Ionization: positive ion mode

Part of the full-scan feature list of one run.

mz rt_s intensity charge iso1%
615.529 984 2.6e1 - -
530.447 984 2.0e1 - -
662.607 985 5.4e1 1 62
537.475 985 2.7e1 - -
336.310 985 2.4e1 - -
616.095 985 1.7e1 - -
608.556 985 7.9e1 - -
566.523 985 7.9e1 - -
144.985 985 6.8e1 - -
660.587 985 5.2e1 - -
621.563 985 5.0e1 - -
583.556 985 3.8e1 - -
794.514 985 3.4e1 - -
539.507 985 3.3e1 - -
184.983 985 2.9e1 - -
638.164 985 2.5e1 - -
640.170 985 2.3e1 - -
542.520 985 2.1e1 - -
696.611 985 2.1e1 - -
103.965 985 1.9e1 - -
186.145 985 1.7e1 - -
624.591 986 5.4e1 - -
628.532 986 4.1e1 - -
265.959 986 3.1e1 - -
532.447 986 2.7e1 - -
558.459 986 2.6e1 - -
730.673 986 2.1e1 - -
528.506 986 1.8e1 - -
626.160 986 1.8e1 - -
145.962 986 1.7e1 - -
692.649 986 3.9e1 - -
674.613 986 3.9e1 - -
569.549 986 3.0e1 - -
788.548 986 2.5e1 - -
338.322 986 2.3e1 - -
639.174 986 1.8e1 - -
581.535 987 4.3e1 - -
633.561 987 4.2e1 - -
659.573 987 2.6e1 - -
639.165 987 2.2e1 - -
419.294 987 1.9e1 - -
749.472 987 5.9e1 - -
510.458 987 3.2e1 - -
215.121 987 3.1e1 - -
679.631 987 3.0e1 - -
717.628 987 2.2e1 - -
636.595 988 7.6e1 - -
638.607 988 6.8e1 - -
553.516 988 3.4e1 - -
571.437 988 1.4e1 - -
672.593 988 4.3e1 - -
614.523 988 3.9e1 - -
560.481 988 3.7e1 - -
544.436 988 1.7e1 - -
552.504 989 5.8e1 - -
596.574 989 5.7e1 - -
610.586 989 5.4e1 - -
646.571 989 5.2e1 - -
666.616 989 3.7e1 - -
569.536 989 3.2e1 - -
140.997 989 1.5e1 - -
568.542 989 6.1e1 - -
706.661 989 2.8e1 - -
637.614 989 2.8e1 - -
570.558 989 2.7e1 - -
608.566 990 7.2e1 - -
536.482 990 5.3e1 - -
574.495 990 3.7e1 - -
690.626 990 3.6e1 - -
808.514 990 1.7e1 - -
744.692 990 1.6e1 - -
182.192 990 2.6e1 - -
572.486 990 2.4e1 - -
492.426 990 1.8e1 - -
630.556 991 4.8e1 - -
607.554 991 3.6e1 - -
103.962 991 2.2e1 - -
528.510 991 2.0e1 - -
584.566 991 2.0e1 - -
661.438 991 5.2e1 - -
662.609 991 4.9e1 - -
605.537 991 4.2e1 - -
532.453 991 2.1e1 - -
494.448 991 1.9e1 - -
487.332 991 1.6e1 - -
515.338 991 1.6e1 - -
538.499 992 6.0e1 - -
413.240 992 4.2e1 - -
526.503 992 3.6e1 - -
102.135 992 2.6e1 - -
698.596 992 2.6e1 - -
621.384 992 2.6e1 - -
619.555 992 4.0e1 - -
575.492 992 3.4e1 - -
645.548 992 2.8e1 - -
563.477 992 2.8e1 - -
687.595 992 2.0e1 - -
170.095 992 1.5e1 - -
147.932 992 1.3e1 - -
596.566 993 6.5e1 - -
564.503 993 6.4e1 - -
273.156 993 4.3e1 - -
719.654 993 1.7e1 - -
617.413 993 5.3e1 - -
610.578 993 5.0e1 - -
623.579 993 4.1e1 - -
603.517 993 4.0e1 - -
617.541 993 3.7e1 - -
592.540 994 7.5e1 - -
678.621 994 5.1e1 - -
676.604 994 4.8e1 - -
553.508 994 4.2e1 - -
229.134 994 4.1e1 - -
611.563 994 3.1e1 - -
585.459 994 2.2e1 - -
599.480 994 1.9e1 - -
514.512 994 1.6e1 - -
226.948 994 4.5e1 - -
547.438 994 2.3e1 - -
535.467 995 2.6e1 - -
518.428 995 2.0e1 - -
569.424 995 1.5e1 - -
664.620 995 5.2e1 - -
635.586 995 3.1e1 - -
625.488 995 2.1e1 - -
726.632 995 1.4e1 - -
648.588 996 6.8e1 - -
552.511 996 6.7e1 - -
529.374 996 6.6e1 - -
646.569 996 5.4e1 - -
642.540 996 3.5e1 - -
645.561 996 2.7e1 - -
641.518 996 2.1e1 - -
732.677 996 1.6e1 - -
671.591 996 1.5e1 - -
102.132 996 2.8e1 - -
539.500 996 2.3e1 - -
497.454 996 2.0e1 - -
182.183 996 1.9e1 - -
596.571 997 5.6e1 - -
229.130 997 3.3e1 - -
146.981 997 2.8e1 - -
570.566 997 2.1e1 - -
304.963 997 2.0e1 - -
170.098 997 1.6e1 - -
485.343 997 4.5e1 - -
635.574 997 3.6e1 - -
510.461 997 3.5e1 - -
659.569 997 2.2e1 - -
523.467 997 2.0e1 - -
440.922 997 1.8e1 - -
641.483 997 1.7e1 - -
486.339 997 1.6e1 - -
622.566 998 7.1e1 - -
593.541 998 5.3e1 - -
553.507 998 3.8e1 - -
577.501 998 3.6e1 - -
704.639 998 3.3e1 - -
629.526 998 2.6e1 - -
587.485 998 2.4e1 - -
506.422 998 2.3e1 - -
525.479 998 2.2e1 - -
112.021 998 1.6e1 - -
588.507 999 5.4e1 - -
611.578 999 2.2e1 - -
543.427 999 1.5e1 - -
519.422 999 1.4e1 - -
279.154 999 6.8e1 - -
538.492 999 4.8e1 - -
609.556 999 4.1e1 - -
710.596 999 1.9e1 - -
167.034 1000 4.2e1 - -
581.546 1000 3.8e1 - -
600.520 1000 3.4e1 - -
197.976 1000 1.5e1 - -
754.658 1000 1.4e1 - -
618.541 1000 6.3e1 - -
663.608 1000 3.6e1 - -
633.552 1001 3.6e1 - -
259.145 1001 1.6e1 - -
623.581 1001 4.4e1 - -
658.575 1001 4.2e1 - -
595.556 1001 4.2e1 - -
371.298 1001 3.9e1 - -
584.574 1001 2.5e1 - -
655.540 1001 2.3e1 - -
683.581 1001 1.7e1 - -
102.091 1001 1.5e1 - -
626.515 1002 3.3e1 - -
668.576 1002 2.8e1 - -
573.455 1002 2.1e1 - -
401.917 1002 1.6e1 - -
304.293 1002 1.4e1 - -
592.531 1002 7.2e1 - -
632.567 1002 5.9e1 - -
676.622 1002 5.5e1 - -
565.510 1002 3.9e1 - -
700.614 1002 3.0e1 - -
684.594 1002 2.8e1 - -
427.271 1002 2.6e1 - -
528.502 1002 2.0e1 - -
555.535 1002 1.9e1 - -
102.085 1002 1.4e1 - -
582.552 1003 6.7e1 1 48
650.594 1003 6.5e1 - -
649.579 1003 5.2e1 - -
616.537 1003 5.0e1 - -
562.488 1003 4.8e1 - -
524.487 1003 3.8e1 - -
512.481 1003 2.7e1 - -
662.600 1003 5.0e1 - -
640.543 1003 2.8e1 - -
146.980 1003 2.8e1 - -
111.022 1003 2.1e1 - -
699.625 1003 1.4e1 - -
630.544 1004 5.7e1 - -
609.570 1004 4.1e1 - -
594.548 1004 7.3e1 1 62
536.482 1004 5.3e1 - -
579.523 1004 3.7e1 - -
614.520 1004 3.5e1 - -
684.584 1004 2.8e1 - -
693.638 1004 2.1e1 - -
610.578 1005 5.9e1 - -
265.953 1005 5.7e1 - -
686.612 1005 3.7e1 - -
129.990 1005 3.3e1 - -
601.509 1005 2.5e1 - -
692.645 1005 4.3e1 - -
647.577 1005 4.0e1 - -
577.509 1005 3.9e1 - -
635.572 1005 3.4e1 - -
659.581 1005 2.1e1 - -
545.446 1005 1.9e1 - -
726.612 1005 1.7e1 - -
676.608 1006 5.6e1 - -
616.522 1006 5.2e1 - -
605.523 1006 4.7e1 - -
666.626 1006 3.6e1 - -
146.985 1006 3.4e1 - -
706.653 1006 2.9e1 - -
670.571 1006 2.8e1 - -
519.430 1006 1.4e1 - -
618.553 1006 7.3e1 - -
550.489 1006 5.0e1 - -
644.565 1006 5.0e1 - -
603.514 1006 4.6e1 - -
581.533 1006 4.5e1 - -
615.518 1006 3.4e1 - -
655.528 1006 1.7e1 - -
570.453 1006 1.7e1 - -
514.509 1006 1.6e1 - -
581.548 1007 4.0e1 - -
229.135 1007 3.3e1 - -
663.604 1007 3.0e1 - -
668.574 1007 2.6e1 - -
521.464 1007 1.4e1 - -
622.583 1007 6.6e1 - -
568.542 1007 6.0e1 - -
660.597 1007 4.6e1 - -
273.155 1007 4.5e1 - -
215.123 1007 3.4e1 - -
540.120 1007 3.4e1 - -
648.596 1008 5.9e1 - -
562.488 1008 5.2e1 - -
536.473 1008 4.2e1 - -
273.160 1008 3.7e1 - -
765.421 1008 2.6e1 - -
575.489 1008 2.4e1 - -
338.331 1008 2.0e1 - -
634.587 1008 6.5e1 - -
538.500 1008 6.1e1 - -
550.142 1008 5.0e1 1 53
613.493 1008 2.8e1 - -
627.498 1008 2.8e1 - -
519.104 1008 2.6e1 - -
689.612 1008 2.4e1 - -
710.609 1008 2.1e1 - -
555.528 1008 2.1e1 - -
622.383 1008 2.0e1 - -
517.394 1008 1.7e1 - -
414.249 1009 7.2e1 - -
566.525 1009 6.3e1 - -
576.505 1009 5.7e1 - -
624.584 1009 5.2e1 - -
638.615 1009 5.0e1 - -
441.277 1009 4.2e1 - -
570.558 1009 3.2e1 - -
583.553 1009 2.6e1 - -
704.634 1009 3.6e1 - -
564.169 1009 2.4e1 - -
642.548 1010 4.3e1 - -
520.449 1010 2.4e1 - -
573.467 1010 2.2e1 - -
596.568 1010 6.2e1 - -
616.521 1010 5.2e1 - -
524.485 1010 4.1e1 - -
652.616 1010 4.1e1 - -
640.538 1010 2.8e1 - -
651.614 1010 2.7e1 - -
671.566 1010 2.6e1 - -
186.149 1010 1.7e1 - -
513.492 1010 1.5e1 - -
591.526 1011 5.0e1 - -
664.630 1011 4.8e1 - -
534.464 1011 3.6e1 - -
485.326 1011 1.4e1 - -
690.624 1011 4.6e1 - -
688.609 1011 4.1e1 - -
702.633 1011 3.6e1 - -
655.536 1011 2.6e1 - -
716.667 1011 2.6e1 - -
724.608 1011 1.7e1 - -
236.971 1011 1.5e1 - -
748.703 1011 1.3e1 - -
149.933 1011 1.3e1 - -
634.580 1012 6.9e1 - -
644.561 1012 5.3e1 - -
612.598 1012 2.0e1 - -
660.591 1012 5.1e1 - -
273.157 1012 4.3e1 - -
593.535 1012 4.1e1 - -
633.578 1012 3.6e1 - -
170.098 1012 1.7e1 - -
102.077 1012 1.5e1 - -
622.572 1013 6.3e1 - -
607.559 1013 5.3e1 - -
730.652 1013 2.9e1 - -
182.190 1013 2.9e1 - -
601.491 1013 2.8e1 - -
508.452 1013 2.5e1 - -
265.958 1013 5.7e1 - -
567.517 1013 4.2e1 - -
391.268 1013 4.1e1 - -
560.479 1013 3.7e1 - -
651.603 1013 3.7e1 - -
587.476 1013 3.7e1 - -
541.510 1013 2.6e1 - -
450.366 1013 1.3e1 - -
636.595 1014 6.6e1 1 55
595.557 1014 4.7e1 - -
574.490 1014 4.0e1 - -
635.582 1014 3.5e1 - -
102.133 1014 3.0e1 - -
471.304 1014 2.3e1 - -
146.983 1014 2.1e1 - -
624.604 1014 5.5e1 - -
689.624 1014 2.8e1 - -
643.545 1014 2.5e1 - -
687.608 1014 2.1e1 - -
733.662 1014 2.0e1 - -
664.620 1015 5.2e1 - -
614.524 1015 5.1e1 - -
616.531 1015 4.7e1 - -
522.466 1015 4.2e1 - -
631.544 1015 3.9e1 - -
629.537 1015 3.2e1 - -
518.433 1015 2.5e1 - -
186.146 1015 1.7e1 - -
650.600 1015 6.6e1 - -
582.554 1015 6.2e1 - -
662.604 1015 5.7e1 1 60
553.504 1015 3.7e1 - -
647.572 1015 3.5e1 - -
600.501 1015 3.4e1 - -
700.622 1015 3.3e1 - -
642.558 1015 2.9e1 - -
575.489 1015 2.9e1 - -
544.446 1015 2.6e1 - -
720.682 1015 2.6e1 - -
669.552 1015 2.1e1 - -
580.531 1016 7.7e1 - -
618.547 1016 7.4e1 - -
554.524 1016 5.6e1 1 58
588.512 1016 4.2e1 - -
182.186 1016 3.3e1 - -
484.455 1016 2.0e1 - -
634.572 1016 6.3e1 - -
550.496 1016 6.2e1 - -
538.500 1016 4.3e1 - -
603.512 1016 3.7e1 - -
565.512 1016 3.5e1 - -
520.444 1016 3.3e1 - -
510.467 1016 3.1e1 - -
551.485 1016 3.1e1 - -
533.423 1016 2.0e1 - -
559.469 1016 1.8e1 - -
672.590 1017 3.5e1 - -
215.121 1017 3.3e1 - -
560.472 1017 3.2e1 - -
685.596 1017 2.2e1 - -
304.962 1017 2.2e1 - -
639.490 1017 1.6e1 - -
679.481 1017 1.6e1 - -
265.952 1017 5.8e1 - -
599.485 1017 2.4e1 - -
527.499 1017 1.6e1 - -
600.507 1018 3.0e1 - -
576.506 1018 5.7e1 - -
625.503 1018 3.7e1 - -
